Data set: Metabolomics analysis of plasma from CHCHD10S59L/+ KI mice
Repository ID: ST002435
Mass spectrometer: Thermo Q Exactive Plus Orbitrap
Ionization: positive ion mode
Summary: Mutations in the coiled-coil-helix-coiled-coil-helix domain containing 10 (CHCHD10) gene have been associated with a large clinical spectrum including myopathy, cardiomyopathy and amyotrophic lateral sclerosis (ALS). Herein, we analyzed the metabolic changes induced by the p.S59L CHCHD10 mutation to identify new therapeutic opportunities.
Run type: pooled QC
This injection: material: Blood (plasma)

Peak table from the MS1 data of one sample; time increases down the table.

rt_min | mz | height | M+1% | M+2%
2.18 | 299.198 | 4.3e5 | - | -
2.19 | 97.066 | 2.1e6 | 9 | -
2.19 | 323.234 | 7.2e5 | - | -
2.19 | 159.102 | 4.1e5 | - | -
2.19 | 138.043 | 3.7e5 | - | -
2.19 | 355.224 | 3.7e5 | - | -
2.19 | 156.077 | 3.4e5 | - | -
2.19 | 443.235 | 1.8e6 | 32 | -
2.19 | 442.293 | 1.6e6 | 25 | -
2.19 | 515.288 | 7.1e5 | - | -
2.19 | 496.274 | 6.9e5 | 35 | -
2.19 | 423.432 | 5.6e5 | - | -
2.19 | 470.397 | 5.4e5 | 37 | -
2.19 | 315.135 | 3.8e5 | - | -
2.20 | 174.055 | 4.9e5 | - | -
2.20 | 361.344 | 4.7e5 | 24 | -
2.20 | 100.040 | 4.1e5 | - | -
2.21 | 283.166 | 4.1e5 | - | -
2.21 | 390.221 | 6.0e5 | - | -
2.21 | 322.261 | 3.7e5 | - | -
2.21 | 514.285 | 2.3e6 | - | -
2.21 | 531.311 | 1.7e6 | 30 | -
2.21 | 108.045 | 1.1e6 | - | -
2.21 | 471.269 | 8.7e5 | 32 | -
2.21 | 177.066 | 8.6e5 | - | -
2.21 | 123.081 | 7.6e5 | - | -
2.21 | 283.112 | 6.2e5 | - | -
2.23 | 88.076 | 1.4e6 | - | -
2.23 | 219.077 | 7.7e5 | - | -
2.23 | 71.086 | 5.1e5 | - | -
2.24 | 239.078 | 6.3e5 | - | -
2.24 | 516.363 | 1.2e6 | 36 | -
2.24 | 155.054 | 6.1e5 | - | -
2.24 | 389.191 | 3.6e5 | - | -
2.25 | 85.102 | 5.2e5 | - | -
2.25 | 403.366 | 8.9e5 | - | -
2.25 | 109.032 | 4.9e5 | - | -
2.25 | 268.105 | 5.5e5 | - | -
2.25 | 256.105 | 5.0e5 | - | -
2.25 | 190.072 | 4.4e5 | - | -
